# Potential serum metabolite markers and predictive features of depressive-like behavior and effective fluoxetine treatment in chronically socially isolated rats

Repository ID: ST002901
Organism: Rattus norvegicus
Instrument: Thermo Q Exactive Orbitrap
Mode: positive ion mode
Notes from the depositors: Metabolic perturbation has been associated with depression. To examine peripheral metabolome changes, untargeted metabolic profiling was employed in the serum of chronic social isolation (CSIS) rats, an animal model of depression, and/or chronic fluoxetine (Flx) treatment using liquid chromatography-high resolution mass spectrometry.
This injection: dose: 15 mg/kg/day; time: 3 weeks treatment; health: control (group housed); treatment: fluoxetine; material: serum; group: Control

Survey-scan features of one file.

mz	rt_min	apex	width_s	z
504.3066	8.00	3.6e5	13	-
638.3283	8.00	3.5e5	13	-
508.3386	8.00	2.8e5	10	-
196.0965	8.00	2.3e5	13	-
621.3005	8.00	1.9e5	13	-
161.1298	8.00	1.6e5	13	-
159.1122	8.00	1.6e5	13	-
83.0802	8.00	1.3e5	96	-
211.1068	8.00	1.2e5	17	-
129.1383	8.00	1.2e5	17	-
256.2991	8.00	1.1e5	66	-
288.1795	8.00	9.9e4	13	-
141.1019	8.00	9.7e4	40	-
140.0103	8.00	8.5e4	27	-
171.1375	8.00	7.2e4	23	-
82.0525	8.00	6.3e4	30	-
182.0089	8.00	4.9e4	27	-
152.1068	8.00	4.4e4	66	-
371.3144	8.00	3.9e4	103	-
143.0810	8.00	3.6e4	30	-
468.3069	8.06	1.2e6	13	-
72.0805	8.06	9.4e5	10	-
313.2723	8.06	5.3e5	17	-
102.1275	8.06	4.1e5	63	-
452.2756	8.06	3.9e5	13	-
573.3014	8.06	3.0e5	17	-
618.3592	8.06	2.9e5	10	-
171.1123	8.06	2.4e5	13	-
100.1115	8.06	1.7e5	17	-
83.0656	8.06	1.6e5	36	-
141.9830	8.06	7.9e4	33	-
124.0998	8.06	7.7e4	73	-
112.0754	8.06	6.6e4	63	-
83.0726	8.06	6.6e4	27	-
208.1325	8.06	5.4e4	30	-
124.0869	8.06	4.6e4	59	-
137.9981	8.06	4.1e4	66	-
146.1171	8.11	1.3e6	14	-
84.0805	8.11	1.3e6	113	-
123.0550	8.11	6.9e5	66	1
138.9949	8.11	5.2e5	30	-
174.1260	8.11	4.2e5	14	-
83.0560	8.11	3.6e5	34	-
224.0111	8.11	3.0e5	40	-
155.1174	8.11	2.8e5	14	-
197.0005	8.11	2.7e5	34	-
141.1131	8.11	2.2e5	60	-
139.9875	8.11	2.1e5	33	-
181.0139	8.11	1.9e5	34	-
130.5330	8.11	1.5e5	27	-
110.0598	8.11	1.1e5	20	-
83.0714	8.11	7.9e4	27	-
151.0961	8.11	7.3e4	66	-
97.0758	8.11	7.2e4	59	-
213.9823	8.11	6.7e4	31	-
128.9505	8.11	4.9e4	40	-
197.1280	8.17	6.4e5	10	-
155.0811	8.17	5.3e5	14	-
174.1484	8.17	1.0e5	24	-
124.0754	8.17	7.7e4	30	-
169.9768	8.17	6.0e4	63	-
186.1121	8.23	9.1e4	27	-
91.9498	8.29	2.9e5	27	-
823.6388	8.29	2.3e5	20	-
822.5613	8.34	1.4e6	13	1
184.0726	8.34	3.2e5	20	-
861.6667	8.40	1.2e6	10	-
730.5356	8.40	1.2e6	10	1
60.0808	8.40	7.7e5	13	-
718.5717	8.40	3.5e5	13	-
524.2975	8.40	2.7e5	30	1
776.6102	8.40	1.9e5	16	-
84.3936	8.40	1.2e5	17	-
131.0488	8.45	1.5e6	10	-
104.1114	8.45	1.5e6	23	-
720.5514	8.45	1.0e6	10	1
522.2811	8.45	7.8e5	13	1
104.1135	8.45	6.3e5	13	-
744.5873	8.45	5.9e5	13	1
748.5820	8.45	5.9e5	13	-
526.3125	8.45	1.8e5	26	-
223.9878	8.45	1.0e5	40	-
139.1186	8.51	9.0e5	40	-
102.0911	8.51	6.3e5	16	-
838.5556	8.51	6.1e5	23	1
706.5354	8.51	5.9e5	13	-
772.5462	8.51	3.9e5	13	-
94.0523	8.51	3.4e5	457	-
820.5439	8.51	1.2e5	20	-
60.0445	8.56	1.4e6	93	-
720.5870	8.56	1.3e6	13	1
858.5820	8.56	1.3e6	13	1
105.1037	8.56	1.3e6	10	-
842.5869	8.56	1.2e6	16	1
143.1175	8.56	1.0e6	23	-
85.0282	8.56	1.0e6	10	-
144.1016	8.56	9.4e5	10	-
856.5661	8.56	9.4e5	13	1
840.5709	8.56	5.9e5	13	-
790.5557	8.56	5.8e5	16	-
796.5436	8.56	3.1e5	20	-
146.0596	8.62	1.3e6	13	-
148.1327	8.62	7.3e5	13	-
854.5505	8.62	6.1e5	13	1
828.5349	8.62	5.1e5	16	-
79.0289	8.62	4.0e5	197	-
87.0932	8.62	3.9e5	20	-
846.5439	8.62	2.4e5	23	1
872.5582	8.62	1.7e5	16	-
874.5753	8.67	4.0e5	20	1
132.0848	8.67	2.9e5	13	-
70.0651	8.67	2.3e5	33	-
870.5443	8.67	1.6e5	16	-
117.0736	8.67	1.1e5	26	-
370.3665	8.67	1.1e5	33	-
390.3357	8.67	7.0e4	23	-
88.0391	8.72	2.9e5	36	-
69.0447	8.72	2.6e5	23	-
194.1173	8.72	8.5e4	30	-
805.6178	8.78	1.2e6	13	1
125.0149	8.78	4.2e5	30	-
166.0413	8.78	3.6e5	40	-
229.1540	8.78	2.8e5	13	-
366.3350	8.78	1.7e5	30	-
209.0537	8.78	1.6e5	26	-
168.0383	8.78	1.4e5	33	-
82.0415	8.78	1.1e5	20	-
80.0493	8.84	7.8e5	17	-
82.0650	8.84	7.6e5	17	-
141.1230	8.84	4.8e5	17	-
160.1328	8.84	4.7e5	20	-
829.7111	8.84	4.1e5	13	1
91.1066	8.84	3.4e5	10	-
841.7109	8.84	2.6e5	20	-
147.1142	8.84	1.7e5	17	-
79.0414	8.84	1.5e5	36	-
240.0780	8.84	8.2e4	73	-
174.1273	8.84	6.9e4	20	-
83.0474	8.84	6.0e4	17	-
144.0802	8.89	1.2e6	17	-
783.6350	8.89	1.1e6	10	-
759.6341	8.89	9.9e5	10	-
757.6189	8.89	8.5e5	13	-
159.0906	8.89	8.2e5	13	-
132.0799	8.89	6.5e5	10	-
138.9949	8.89	3.4e5	39	-
650.4370	8.89	2.0e5	13	-
162.0757	8.89	1.4e5	17	-
225.0863	8.89	1.3e5	47	-
127.0120	8.89	1.1e5	50	-
83.0404	8.89	1.0e5	23	-
132.0555	8.89	9.9e4	30	-
238.0935	8.89	8.6e4	30	-
122.0267	8.89	7.7e4	20	-
83.0731	8.89	6.8e4	17	-
123.0550	8.95	1.4e6	13	-
717.5880	8.95	9.2e5	13	1
154.9897	8.95	5.8e5	43	-
200.1275	8.95	3.3e5	17	-
122.0962	8.95	1.1e5	30	-
255.1332	9.00	2.8e5	10	-
606.4474	9.06	1.3e6	10	-
60.5924	9.06	9.9e5	13	-
184.0643	9.06	4.2e5	20	-
217.0968	9.06	3.2e5	20	-
98.9839	9.06	1.3e5	23	-
223.1073	9.11	9.2e5	13	-
124.9994	9.11	2.3e5	23	-
140.0104	9.11	1.4e5	33	-
536.3702	9.17	1.2e6	17	-
542.3229	9.17	4.8e5	27	1
138.0477	9.17	3.3e5	23	-
104.1026	9.17	2.0e5	17	-
71.0710	9.17	1.1e5	17	-
508.3387	9.22	1.0e6	13	1
262.1641	9.22	9.2e5	17	-
83.0577	9.22	7.6e5	43	-
113.0707	9.22	2.4e5	20	-
85.0669	9.22	1.6e5	43	-
83.0674	9.22	1.2e5	76	-
67.0291	9.22	6.6e4	63	-
124.0831	9.28	1.4e6	17	-
102.0547	9.28	7.7e5	13	-
109.0631	9.28	7.1e5	10	-
158.0675	9.28	6.9e5	13	-
478.3272	9.28	6.7e5	13	-
155.0683	9.28	6.7e5	10	-
151.0575	9.28	5.6e5	13	-
584.3331	9.28	4.9e5	13	-
124.3339	9.28	4.1e5	13	-
103.0864	9.28	3.2e5	13	-
85.0604	9.28	7.6e4	169	-
145.0967	9.28	7.4e4	20	-
64.0158	9.33	3.8e5	63	-
141.1019	9.33	1.1e5	30	-
144.1015	9.39	1.4e6	13	-
506.3590	9.39	1.3e6	13	-
131.0811	9.39	1.1e6	13	-
204.1225	9.39	7.5e5	16	-
74.0962	9.39	5.4e5	13	-
90.0911	9.39	5.1e5	20	-
380.2547	9.39	4.8e5	26	-
127.0723	9.39	3.2e5	13	-
88.0755	9.39	2.8e5	29	-
195.1229	9.39	2.6e5	20	-
202.1180	9.39	2.1e5	10	-
227.1383	9.39	2.0e5	13	-
182.1172	9.39	1.6e5	20	-
250.1277	9.39	1.3e5	20	-
155.1175	9.39	1.2e5	10	-
168.1015	9.39	1.1e5	10	-
83.0809	9.39	9.5e4	16	-
264.2676	9.39	8.3e4	33	-
829.7122	9.39	7.1e4	20	-
72.0806	9.44	1.2e6	16	-
161.0786	9.44	9.1e5	10	-
266.0739	9.44	7.8e5	13	-
512.3334	9.44	6.8e5	20	-
382.2703	9.44	1.7e5	43	-
445.2705	9.44	1.4e5	13	-
69.0447	9.44	1.3e5	13	-
538.3502	9.44	1.0e5	13	-
122.0961	9.44	8.8e4	36	-
222.1133	9.44	6.5e4	13	-
129.1040	9.44	6.2e4	36	-
168.0651	9.50	1.2e6	13	-
180.0862	9.50	1.1e6	16	-
378.1592	9.50	8.6e5	13	-
113.0472	9.50	5.8e5	13	-
221.0914	9.50	4.7e5	10	-
357.1057	9.50	3.1e5	13	-
129.1019	9.50	2.9e5	16	-
144.0650	9.50	2.0e5	39	-
184.9325	9.50	1.6e5	13	-
186.9296	9.50	1.6e5	13	-
97.0282	9.50	1.2e5	20	-
225.9590	9.50	1.1e5	13	-
383.1146	9.50	1.1e5	16	-
131.5333	9.50	1.0e5	23	-
204.0861	9.50	7.5e4	13	-
82.0525	9.50	5.8e4	13	-
329.1416	9.50	5.6e4	20	-
88.0503	9.55	4.2e5	13	-
85.0282	9.55	3.7e5	16	-
145.0491	9.55	3.0e5	16	-
142.0859	9.55	2.7e5	16	-
203.0520	9.55	2.6e5	20	-
127.0386	9.55	2.3e5	20	-
148.0599	9.55	1.4e5	20	-
116.0816	9.55	1.2e5	13	-
180.1014	9.55	1.0e5	23	-
117.1020	9.55	4.7e4	23	-
120.1016	9.61	1.4e6	20	-
298.1486	9.61	1.4e6	13	-
443.2599	9.61	1.1e6	13	-
84.0805	9.61	1.0e6	36	-
74.0235	9.61	8.1e5	10	-
576.3279	9.61	5.1e5	13	1
213.9822	9.61	3.7e5	29	-
172.9559	9.61	3.4e5	19	-
60.0558	9.61	2.5e5	23	-
111.0551	9.61	2.5e5	29	-
215.9791	9.61	1.2e5	20	-
129.0656	9.61	8.8e4	20	-
784.5794	9.61	8.6e4	13	-
280.1378	9.61	7.1e4	16	-
192.1015	9.61	5.6e4	20	-
126.0344	9.61	5.5e4	23	-
123.0963	9.66	1.3e6	13	-
76.0755	9.66	1.3e6	16	-
64.0158	9.66	8.3e5	26	-
80.0493	9.66	6.6e5	13	-
277.0884	9.66	5.5e5	13	-
249.0080	9.66	4.9e5	13	-
592.3231	9.66	4.8e5	13	-
758.5664	9.66	3.2e5	16	1
328.1380	9.66	2.9e5	26	-
786.5970	9.66	2.4e5	16	1
114.0912	9.66	2.4e5	19	-
233.1487	9.66	1.7e5	13	-
810.5975	9.66	1.7e5	33	1
125.1062	9.66	1.6e5	10	-
310.1273	9.66	1.6e5	29	-
782.5659	9.66	1.4e5	20	-
258.1327	9.66	1.4e5	13	-
574.3125	9.66	1.4e5	10	-
301.1708	9.66	1.4e5	23	-
230.1379	9.66	1.4e5	16	-
126.0659	9.66	1.0e5	33	-
290.1226	9.66	1.0e5	23	-
133.0605	9.66	7.9e4	33	-
110.0598	9.66	4.7e4	29	-
159.1138	9.71	1.4e6	13	-
136.0423	9.71	1.2e6	13	-
150.1120	9.71	6.7e5	10	-
219.1331	9.71	2.9e5	13	-
194.1171	9.71	1.3e5	39	-
83.0803	9.71	8.4e4	39	-
209.0535	9.71	8.0e4	36	-
128.1066	9.71	7.9e4	36	-
73.0339	9.71	4.4e4	16	-
61.0397	9.77	1.3e6	23	-
247.1280	9.77	1.2e6	16	-
140.1066	9.77	3.5e5	13	-
112.1117	9.77	2.8e5	10	-
283.0488	9.77	2.7e5	13	-
143.0809	9.77	2.1e5	23	-
395.0454	9.77	1.2e5	16	-
79.0414	9.77	1.1e5	33	-
176.1130	9.77	1.0e5	36	-
338.0489	9.82	1.3e6	13	-
158.1260	9.82	1.3e6	13	-
177.0429	9.82	1.3e6	13	-
707.0733	9.82	7.4e5	13	-
552.0581	9.82	6.5e5	13	-
336.0518	9.82	6.4e5	13	-
551.0596	9.82	4.9e5	10	-
554.0546	9.82	4.9e5	13	-
158.1298	9.82	4.8e5	13	-
721.0529	9.82	4.5e5	13	-
285.0460	9.82	4.5e5	13	-
181.0372	9.82	4.0e5	13	-
287.0431	9.82	2.9e5	13	-
158.0640	9.82	2.9e5	13	-
88.0634	9.82	2.8e5	16	-
391.0518	9.82	2.5e5	16	-
105.0899	9.82	1.9e5	16	-
71.0369	9.82	1.8e5	13	-
501.0496	9.82	1.7e5	13	-
389.0549	9.82	1.6e5	10	-
289.0396	9.82	1.1e5	13	-
83.0577	9.88	7.1e5	49	-
98.0954	9.88	4.5e5	13	-
83.0635	9.88	2.8e5	20	-
245.1599	9.93	1.1e6	19	-
413.1361	9.93	8.4e5	13	-
102.1275	9.93	1.7e5	39	-
83.0685	9.93	1.3e5	32	-
275.1955	9.99	1.3e6	13	-
283.1617	9.99	1.1e6	19	-
295.1275	9.99	4.9e5	19	-
118.0954	10.04	1.4e6	13	-
156.0739	10.04	1.3e6	13	-
137.0594	10.04	1.3e6	13	-
144.0937	10.04	1.2e6	16	-
118.0751	10.04	1.1e6	26	-
144.0918	10.04	1.0e6	16	-
164.0699	10.04	9.2e5	9	-
67.0417	10.04	4.0e5	319	-
102.0547	10.04	3.1e5	13	-
144.0814	10.09	4.7e5	16	-
120.0554	10.09	2.0e5	131	-
60.0807	10.09	8.7e4	72	-
61.0397	10.15	1.0e6	29	-
118.1221	10.15	2.3e5	19	-
91.9498	10.15	9.0e4	39	-
203.1496	10.20	1.2e6	13	-
110.0200	10.20	8.5e5	19	-
154.9896	10.20	8.2e5	19	-
138.9949	10.20	8.0e5	22	-
197.0002	10.20	6.5e5	22	-
174.1120	10.20	3.0e5	10	-
180.0213	10.20	2.9e5	22	-
224.0109	10.20	2.7e5	22	-
815.6949	10.20	1.7e5	23	-
196.0162	10.20	1.4e5	20	-
68.0494	10.26	2.4e5	10	-
98.0598	10.26	1.9e5	10	-
116.0827	10.31	3.8e5	10	-
158.0807	10.31	2.2e5	23	-
120.0653	10.31	1.7e5	23	-
312.1101	10.31	1.5e5	16	-
456.1847	10.36	4.4e5	26	1
148.0964	10.36	2.8e5	23	-
230.1492	10.36	1.5e5	16	-
76.0756	10.36	1.3e5	23	-
111.0552	10.36	1.1e5	13	-
150.1121	10.36	8.2e4	10	-
178.0858	10.42	1.1e6	13	1
88.0755	10.42	5.5e5	13	-
210.1331	10.42	4.8e5	10	-
132.0652	10.42	4.2e5	13	-
88.0391	10.42	3.5e5	30	-
212.0945	10.42	2.8e5	26	-
342.3356	10.42	1.2e5	33	-
758.5659	10.42	8.7e4	26	-
525.3730	10.42	7.4e4	23	-
816.6993	10.42	7.3e4	13	-
122.0962	10.42	5.2e4	17	-
370.3665	10.42	5.0e4	17	-
141.9579	10.42	4.8e4	17	-
172.0962	10.42	4.8e4	17	-
390.3348	10.42	4.0e4	17	-
146.0597	10.42	3.0e4	17	-
154.0857	10.42	2.4e4	17	-
64.0158	10.47	1.1e6	20	-
134.0809	10.47	9.8e5	10	-
105.0421	10.47	9.1e5	20	-
123.0550	10.47	7.9e5	17	1
84.0572	10.47	6.6e5	128	-
